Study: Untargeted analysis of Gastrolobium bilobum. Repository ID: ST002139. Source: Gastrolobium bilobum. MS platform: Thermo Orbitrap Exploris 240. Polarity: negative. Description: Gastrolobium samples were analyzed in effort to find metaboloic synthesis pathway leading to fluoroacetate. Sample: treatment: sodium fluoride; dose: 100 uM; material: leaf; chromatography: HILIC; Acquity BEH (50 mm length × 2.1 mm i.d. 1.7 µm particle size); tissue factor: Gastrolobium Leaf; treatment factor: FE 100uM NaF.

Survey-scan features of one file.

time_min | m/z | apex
1.32 | 185.9262 | 1.0e5
1.32 | 299.8663 | 8.9e4
1.32 | 315.8845 | 6.9e4
1.32 | 195.8109 | 5.8e4
1.32 | 180.8129 | 5.5e4
1.33 | 284.9316 | 1.1e5
1.33 | 297.8692 | 1.0e5
1.33 | 425.1303 | 7.3e4
1.33 | 68.9959 | 7.2e4
1.33 | 177.0629 | 7.0e4
1.33 | 370.0992 | 4.2e5
1.33 | 224.0048 | 3.1e5
1.33 | 353.1089 | 2.5e5
1.33 | 351.0569 | 1.6e5
1.33 | 308.1538 | 1.2e5
1.33 | 205.9942 | 1.1e5
1.33 | 172.8306 | 7.0e4
1.33 | 242.0154 | 4.6e5
1.33 | 159.0299 | 4.1e5
1.33 | 189.0768 | 2.4e5
1.33 | 242.0518 | 1.6e5
1.33 | 263.8895 | 8.5e4
1.33 | 208.0616 | 6.4e4
1.33 | 475.1823 | 2.1e5
1.33 | 214.9964 | 2.0e5
1.33 | 68.0016 | 1.1e5
1.33 | 343.0801 | 9.5e4
1.33 | 168.8362 | 8.3e4
1.34 | 314.1094 | 3.9e5
1.34 | 287.0902 | 1.2e5
1.34 | 190.8883 | 7.9e4
1.34 | 88.0040 | 6.5e4
1.34 | 297.1192 | 3.2e5
1.34 | 492.1721 | 1.2e5
1.34 | 254.0328 | 7.3e4
1.34 | 427.1611 | 6.9e4
1.34 | 155.8742 | 1.8e5
1.34 | 138.8601 | 1.1e5
1.34 | 141.8681 | 1.1e5
1.34 | 159.8868 | 7.9e4
1.34 | 515.1382 | 7.7e4
1.34 | 304.0289 | 6.6e4
1.34 | 168.8871 | 6.4e4
1.34 | 293.0127 | 1.9e5
1.34 | 301.1061 | 7.0e4
1.35 | 136.8631 | 5.0e5
1.35 | 93.0079 | 4.9e5
1.35 | 237.0252 | 4.5e5
1.35 | 466.1931 | 1.9e5
1.35 | 143.8652 | 9.1e4
1.35 | 275.0022 | 6.4e4
1.35 | 307.0173 | 5.5e4
1.35 | 437.1220 | 3.3e5
1.35 | 453.1978 | 7.3e4
1.35 | 505.1567 | 5.9e4
1.35 | 214.0219 | 5.5e4
1.35 | 311.1348 | 1.5e5
1.35 | 146.9660 | 1.5e5
1.35 | 328.1249 | 1.2e5
1.35 | 170.8332 | 1.1e5
1.35 | 243.8994 | 6.2e4
1.35 | 99.0087 | 4.4e5
1.35 | 141.8681 | 1.5e5
1.35 | 178.8152 | 1.0e5
1.35 | 348.8590 | 8.0e4
1.35 | 216.9935 | 6.2e4
1.35 | 326.8301 | 6.1e4
1.35 | 163.9287 | 5.5e4
1.36 | 386.8412 | 2.3e5
1.36 | 151.0262 | 1.3e5
1.36 | 245.9842 | 1.3e5
1.36 | 224.8035 | 9.4e4
1.36 | 449.2028 | 8.6e4
1.36 | 226.0124 | 7.8e4
1.36 | 391.1148 | 7.2e4
1.36 | 376.8124 | 7.0e4
1.36 | 267.8480 | 5.6e4
1.36 | 186.8880 | 5.6e4
1.36 | 174.0125 | 5.6e4
1.36 | 185.8656 | 2.1e5
1.36 | 207.9187 | 1.5e5
1.36 | 258.9159 | 1.2e5
1.36 | 226.9092 | 5.8e4
1.36 | 341.0848 | 1.7e5
1.36 | 366.8571 | 9.8e4
1.36 | 199.8869 | 8.7e4
1.36 | 307.8560 | 5.2e4
1.36 | 164.8361 | 5.0e5
1.36 | 197.8898 | 3.1e5
1.36 | 224.9087 | 1.1e5
1.36 | 88.0040 | 5.6e4
1.37 | 248.0800 | 2.6e5
1.37 | 158.8467 | 1.0e5
1.37 | 497.1672 | 7.6e4
1.37 | 126.8810 | 7.5e4
1.37 | 153.9000 | 6.0e4
1.37 | 99.0088 | 4.9e5
1.37 | 111.0088 | 2.3e5
1.37 | 336.8588 | 2.3e5
1.37 | 172.8679 | 1.7e5
1.37 | 266.9193 | 7.2e4
1.37 | 232.9388 | 1.5e5
1.37 | 308.1539 | 1.4e5
1.37 | 239.9022 | 1.3e5
1.37 | 212.8813 | 1.2e5
1.37 | 349.8673 | 1.2e5
1.37 | 364.8728 | 5.8e4
1.37 | 261.0252 | 2.2e5
1.37 | 249.0801 | 1.1e5
1.37 | 370.9544 | 1.0e5
1.37 | 267.0352 | 8.1e4
1.37 | 222.9102 | 6.9e4
1.37 | 315.8336 | 6.0e4
1.37 | 249.9292 | 5.6e4
1.38 | 93.0079 | 4.5e5
1.38 | 351.0575 | 1.9e5
1.38 | 271.0048 | 1.7e5
1.38 | 68.9959 | 7.7e4
1.38 | 331.9327 | 6.1e4
1.38 | 245.0528 | 5.6e5
1.38 | 116.9285 | 1.7e5
1.38 | 241.0722 | 6.3e4
1.38 | 475.1822 | 3.3e5
1.38 | 102.9488 | 1.3e5
1.38 | 227.0577 | 8.9e4
1.38 | 325.8622 | 6.0e4
1.38 | 321.9038 | 6.0e4
1.38 | 271.0296 | 5.3e5
1.38 | 210.0408 | 4.7e5
1.38 | 240.9980 | 1.4e5
1.38 | 441.1975 | 7.6e4
1.38 | 371.0012 | 5.4e4
1.39 | 302.9671 | 2.8e5
1.39 | 473.1246 | 1.7e5
1.39 | 285.9085 | 1.7e5
1.39 | 97.0043 | 1.6e5
1.39 | 229.8742 | 6.9e4
1.39 | 368.0848 | 6.9e4
1.39 | 114.0309 | 4.5e5
1.39 | 173.9262 | 3.8e5
1.39 | 281.9500 | 1.2e5
1.39 | 275.8799 | 1.0e5
1.39 | 353.0545 | 6.6e4
1.39 | 235.9261 | 5.1e5
1.39 | 158.0338 | 3.5e5
1.39 | 140.0102 | 1.6e5
1.39 | 321.0264 | 1.6e5
1.39 | 337.0627 | 1.4e5
1.39 | 353.0367 | 1.3e5
1.39 | 225.8974 | 1.0e5
1.39 | 415.0056 | 8.0e4
1.39 | 144.9433 | 6.0e4
1.39 | 317.8303 | 5.5e4
1.39 | 195.0104 | 5.2e5
1.39 | 256.9617 | 3.5e5
1.39 | 129.9363 | 1.6e5
1.39 | 189.0041 | 1.2e5
1.39 | 495.1067 | 6.0e4
1.39 | 257.9134 | 5.4e4
1.40 | 227.0602 | 5.5e4
1.40 | 225.0242 | 4.4e5
1.40 | 248.0800 | 2.2e5
1.40 | 436.9876 | 5.2e4
1.40 | 296.9815 | 9.5e4
1.40 | 271.9213 | 8.0e4
1.40 | 297.9648 | 6.0e4
1.40 | 254.9352 | 9.0e4
1.40 | 256.9329 | 6.8e4
1.41 | 245.9843 | 1.5e5
1.41 | 168.0666 | 1.1e5
1.41 | 68.9958 | 1.0e5
1.41 | 324.0728 | 5.8e4
1.41 | 364.8723 | 5.6e4
1.41 | 255.0190 | 3.3e5
1.41 | 340.8368 | 1.3e5
1.41 | 136.9099 | 9.9e4
1.41 | 388.8417 | 6.9e4
1.41 | 202.0735 | 5.9e4
1.41 | 337.8434 | 5.2e4
1.41 | 279.0697 | 1.2e5
1.41 | 237.0084 | 5.8e4
1.41 | 370.0994 | 5.3e4
1.41 | 178.8152 | 5.2e4
1.42 | 451.1377 | 3.9e5
1.42 | 529.1544 | 9.4e4
1.42 | 422.1304 | 8.0e4
1.42 | 316.7393 | 7.5e4
1.42 | 153.9000 | 6.1e4
1.42 | 549.2017 | 5.6e4
1.42 | 99.0088 | 4.2e5
1.42 | 201.0535 | 3.3e5
1.42 | 165.0768 | 2.8e5
1.42 | 429.1766 | 2.4e5
1.42 | 228.0725 | 2.0e5
1.42 | 256.0197 | 1.0e5
1.42 | 224.9088 | 8.3e4
1.42 | 143.8653 | 6.9e4
1.42 | 408.8230 | 6.5e4
1.42 | 212.8847 | 5.9e4
1.42 | 306.0580 | 5.4e4
